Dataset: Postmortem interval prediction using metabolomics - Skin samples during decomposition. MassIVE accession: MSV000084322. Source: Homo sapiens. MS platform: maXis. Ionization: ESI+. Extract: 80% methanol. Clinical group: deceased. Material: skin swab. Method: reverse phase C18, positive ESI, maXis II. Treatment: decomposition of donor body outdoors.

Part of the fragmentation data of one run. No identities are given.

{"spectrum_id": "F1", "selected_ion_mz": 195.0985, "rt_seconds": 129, "data": [[81.0724, 70], [98.0596, 60], [105.0264, 64], [109.0309, 23], [121.0643, 61], [167.0507, 100], [179.0805, 76]]}

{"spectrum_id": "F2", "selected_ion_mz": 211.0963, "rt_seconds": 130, "data": [[105.0336, 87], [106.0364, 31], [111.9801, 5], [140.0648, 7], [148.9897, 8], [149.0099, 7], [149.0615, 100], [150.0297, 5], [150.0655, 15], [165.1684, 8], [195.1160, 5], [211.0940, 51]]}

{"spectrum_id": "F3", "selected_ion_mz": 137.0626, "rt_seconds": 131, "data": [[96.0438, 25], [121.0658, 13], [137.0593, 100]]}

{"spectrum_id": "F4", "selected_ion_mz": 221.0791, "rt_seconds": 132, "data": [[105.0408, 9], [119.0509, 7], [125.1028, 10], [167.1023, 6], [181.0341, 15], [205.0902, 2], [211.0818, 9], [219.0224, 10], [221.0756, 100]]}

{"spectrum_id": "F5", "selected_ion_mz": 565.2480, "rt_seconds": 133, "data": [[197.0627, 3], [201.0454, 3], [223.1004, 3], [244.9144, 4], [248.1014, 3], [249.0645, 6], [249.1073, 3], [251.1249, 100], [252.1289, 14], [253.1315, 6], [261.1009, 4], [263.0997, 3], [305.2080, 3], [329.0933, 4], [337.1035, 17], [339.1024, 4], [339.1645, 3], [365.1402, 31], [366.1279, 3], [366.1474, 3], [416.1242, 4], [536.0942, 3]]}

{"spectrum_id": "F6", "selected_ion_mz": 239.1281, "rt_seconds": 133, "data": [[105.0342, 23], [117.0961, 3], [119.0805, 16], [124.0285, 4], [151.1192, 11], [161.0944, 3], [163.0749, 100], [164.0775, 34], [168.0628, 9], [174.1351, 11], [179.0733, 14], [183.0936, 10], [193.0438, 16], [203.0971, 12], [208.9991, 9], [221.0602, 11], [223.1694, 9], [223.1914, 10]]}

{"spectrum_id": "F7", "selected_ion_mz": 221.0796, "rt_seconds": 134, "data": [[133.0591, 11], [181.0830, 6], [191.1102, 8], [221.0817, 100]]}

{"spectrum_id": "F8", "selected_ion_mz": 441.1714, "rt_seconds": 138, "data": [[99.0400, 2], [125.0143, 2], [213.1087, 2], [215.1372, 3], [233.0176, 2], [233.0486, 5], [233.0784, 15], [239.0968, 2], [241.1401, 3], [247.0617, 2], [251.1309, 2], [255.0491, 2], [261.1032, 2], [279.1113, 2], [287.0887, 2], [287.2389, 2], [295.0636, 2], [295.0958, 2], [346.0487, 2], [405.1321, 2], [439.1568, 2], [441.1731, 100]]}

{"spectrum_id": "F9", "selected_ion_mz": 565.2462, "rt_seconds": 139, "data": [[149.1029, 7], [152.1224, 8], [212.0797, 6], [241.1398, 5], [249.1031, 6], [249.9299, 5], [251.0698, 8], [251.1264, 100], [252.0881, 5], [252.1289, 34], [261.1051, 15], [267.1307, 5], [283.0957, 6], [296.1172, 5], [323.1388, 6], [337.1130, 17], [339.2056, 6], [365.1377, 14], [506.1773, 5], [529.2009, 6], [562.1561, 7], [563.1421, 17]]}

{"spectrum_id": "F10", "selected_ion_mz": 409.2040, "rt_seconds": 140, "data": [[129.0564, 7], [165.0567, 6], [168.0600, 7], [189.0016, 8], [195.0890, 8], [207.0683, 6], [209.0604, 7], [210.0226, 8], [214.0421, 9], [223.0914, 6], [237.1044, 8], [238.1031, 6], [251.1139, 10], [310.0969, 7], [323.1711, 7], [365.1612, 11], [391.1410, 15], [391.1938, 23], [392.0410, 6], [392.2110, 8], [407.1911, 10], [409.2073, 100]]}

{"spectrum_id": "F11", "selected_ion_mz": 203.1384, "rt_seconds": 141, "data": [[85.0661, 9], [104.0679, 10], [114.1329, 10], [142.1215, 30], [143.0605, 7], [163.0752, 7], [167.1014, 8], [174.0564, 9], [175.0738, 8], [183.1804, 10], [190.0685, 7], [203.1365, 100]]}

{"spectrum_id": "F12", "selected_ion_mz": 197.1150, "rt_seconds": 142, "data": [[105.0133, 9], [105.0297, 11], [107.0891, 10], [109.0937, 2], [111.0825, 9], [133.1034, 11], [179.0991, 10], [180.0738, 15], [183.1348, 3], [197.1130, 100]]}

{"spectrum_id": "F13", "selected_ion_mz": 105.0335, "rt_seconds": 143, "data": [[100.9982, 15], [105.0361, 100]]}

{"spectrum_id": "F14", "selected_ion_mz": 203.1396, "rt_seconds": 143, "data": [[99.0814, 16], [123.0759, 23], [124.1091, 6], [125.0652, 20], [131.9375, 14], [137.0174, 22], [142.1085, 15], [159.1013, 20], [161.0286, 11], [173.0113, 24], [180.9518, 13], [185.0868, 11], [187.0522, 18], [187.0997, 100], [188.0879, 16]]}

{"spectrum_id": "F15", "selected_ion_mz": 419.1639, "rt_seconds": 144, "data": [[187.0883, 5], [207.0677, 5], [207.1012, 6], [208.0949, 4], [209.0352, 6], [209.0891, 13], [210.0823, 4], [211.0959, 4], [231.0320, 6], [231.0620, 13], [233.0753, 100], [233.2450, 4], [234.0817, 8], [235.1049, 5], [261.0975, 4], [285.1298, 4], [299.1167, 5], [368.1281, 4], [379.1447, 4], [401.1508, 4], [417.1642, 7], [417.1950, 4]]}

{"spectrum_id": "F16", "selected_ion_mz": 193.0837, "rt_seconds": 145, "data": [[121.1004, 6], [165.1269, 7], [193.0821, 100]]}

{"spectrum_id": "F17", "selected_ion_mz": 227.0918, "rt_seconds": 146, "data": [[85.0621, 36], [95.0404, 43], [105.0267, 46], [121.0838, 46], [123.0759, 38], [149.0656, 100], [150.0427, 39], [153.0313, 35], [155.0718, 37], [166.1353, 37], [167.0767, 51], [177.0601, 39], [180.1092, 34], [181.0537, 43], [181.0871, 56], [195.1027, 39], [204.0237, 45], [208.1360, 38], [209.1526, 63], [209.1971, 44], [211.0952, 63], [219.0597, 52]]}

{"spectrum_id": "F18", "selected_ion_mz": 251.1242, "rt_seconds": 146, "data": [[113.0611, 50], [147.0842, 69], [175.0759, 77], [177.0095, 100], [187.0204, 72], [190.0831, 100], [205.1015, 62], [210.0431, 31], [211.0854, 83], [215.0871, 87], [221.1003, 52], [229.0539, 62], [235.1505, 86]]}

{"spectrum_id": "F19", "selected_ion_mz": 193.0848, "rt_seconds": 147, "data": [[99.0426, 6], [105.0293, 6], [151.1147, 8], [161.0624, 7], [165.0946, 5], [193.0830, 100]]}

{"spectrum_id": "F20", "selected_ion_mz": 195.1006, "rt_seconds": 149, "data": [[99.0423, 18], [105.0132, 13], [107.0857, 11], [143.0344, 17], [148.0806, 16], [149.0735, 6], [153.0543, 16], [157.9874, 6], [165.0441, 8], [167.1118, 13], [176.0839, 18], [177.0893, 13], [178.1363, 8], [195.0981, 100]]}

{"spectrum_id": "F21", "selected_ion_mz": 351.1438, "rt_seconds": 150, "data": [[163.0568, 23], [191.0727, 18], [193.0899, 20], [199.0988, 15], [205.0967, 16], [209.0826, 15], [209.1173, 20], [213.1075, 15], [237.0915, 22], [239.0673, 16], [239.1045, 27], [255.1055, 23], [257.1102, 15], [283.0213, 16], [283.0526, 23], [283.0967, 95], [303.1303, 21], [304.1319, 15], [315.1242, 100], [333.0747, 28], [333.1281, 58], [351.1424, 73]]}

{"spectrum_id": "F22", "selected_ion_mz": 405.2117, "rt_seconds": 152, "data": [[86.0941, 11], [125.0931, 13], [160.9914, 10], [162.1194, 10], [166.0571, 14], [221.0559, 10], [223.0609, 10], [233.0812, 14], [234.0752, 15], [245.0786, 12], [261.1038, 40], [262.1029, 13], [265.0845, 11], [311.0905, 18], [339.0944, 11], [339.1201, 11], [347.1632, 67], [348.1147, 12], [355.0496, 12], [367.0877, 13], [369.1324, 10], [405.2084, 100]]}

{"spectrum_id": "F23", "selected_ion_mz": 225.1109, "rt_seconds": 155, "data": [[95.0300, 5], [97.0704, 4], [99.0332, 6], [99.0490, 4], [109.0670, 6], [124.0814, 7], [137.0890, 4], [153.0522, 6], [159.9698, 4], [161.0885, 6], [165.0751, 5], [165.0906, 5], [167.1057, 7], [178.0983, 6], [181.0152, 4], [184.9907, 4], [190.0544, 6], [190.1266, 4], [207.0970, 7], [207.1457, 18], [209.1123, 7], [225.1106, 100]]}

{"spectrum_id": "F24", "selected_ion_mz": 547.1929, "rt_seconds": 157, "data": [[233.0786, 17], [249.0593, 2], [283.1508, 3], [326.9727, 2], [337.1034, 100], [338.0070, 2], [338.0608, 3], [338.1081, 20], [339.1167, 3], [340.1049, 3], [342.0662, 2], [365.1258, 5]]}

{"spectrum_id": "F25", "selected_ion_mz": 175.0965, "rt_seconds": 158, "data": [[112.0833, 13], [113.0972, 14], [118.0691, 13], [129.9512, 8], [130.9739, 13], [139.0753, 10], [156.1093, 9], [157.0910, 46], [158.0927, 10], [171.0755, 12], [175.0989, 100]]}

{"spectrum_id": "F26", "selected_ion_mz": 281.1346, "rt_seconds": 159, "data": [[95.0886, 52], [111.1169, 58], [123.0792, 63], [125.1201, 69], [167.1386, 54], [171.0870, 62], [179.0702, 47], [181.1566, 52], [197.0791, 68], [197.1768, 60], [211.1734, 49], [213.0447, 48], [213.0861, 54], [234.0929, 47], [237.0273, 79], [237.0837, 56], [239.0781, 53], [247.2467, 83], [260.1545, 62], [265.1065, 58], [265.1486, 63], [279.0954, 100]]}

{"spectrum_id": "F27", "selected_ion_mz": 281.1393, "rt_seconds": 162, "data": [[127.1468, 13], [139.0931, 9], [139.1535, 10], [147.0784, 10], [177.1611, 9], [179.0737, 21], [179.1088, 8], [181.0889, 8], [183.0585, 8], [188.0842, 8], [190.1216, 8], [191.1421, 9], [193.1546, 15], [194.0770, 9], [195.1682, 9], [205.1039, 9], [215.0126, 9], [225.1136, 8], [258.9905, 10], [265.1113, 14], [265.1382, 16], [281.1389, 100]]}

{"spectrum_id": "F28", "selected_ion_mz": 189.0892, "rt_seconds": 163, "data": [[127.0788, 92], [155.1063, 92], [161.0577, 75], [162.0721, 100], [170.1206, 85]]}

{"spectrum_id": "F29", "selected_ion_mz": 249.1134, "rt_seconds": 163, "data": [[97.1023, 5], [107.0884, 4], [146.0691, 8], [149.0116, 6], [155.0728, 4], [156.0645, 6], [159.0877, 7], [162.1118, 5], [171.0347, 4], [173.0480, 4], [173.0907, 5], [181.0785, 4], [185.1187, 4], [187.0751, 6], [191.1087, 6], [205.0798, 6], [215.0167, 4], [218.0658, 4], [219.0789, 6], [219.1084, 4], [231.0910, 6], [249.1168, 100]]}

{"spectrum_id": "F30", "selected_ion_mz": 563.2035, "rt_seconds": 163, "data": [[137.0636, 4], [162.0594, 4], [181.0519, 4], [194.0237, 4], [203.0620, 8], [233.0868, 4], [250.1176, 5], [251.1234, 9], [261.1173, 4], [304.0849, 4], [323.1465, 4], [337.1064, 26], [338.1078, 12], [353.1073, 4], [353.1299, 6], [353.1621, 4], [355.1468, 4], [365.1193, 7], [413.9514, 5], [441.0892, 5], [560.2313, 4], [563.2059, 100]]}
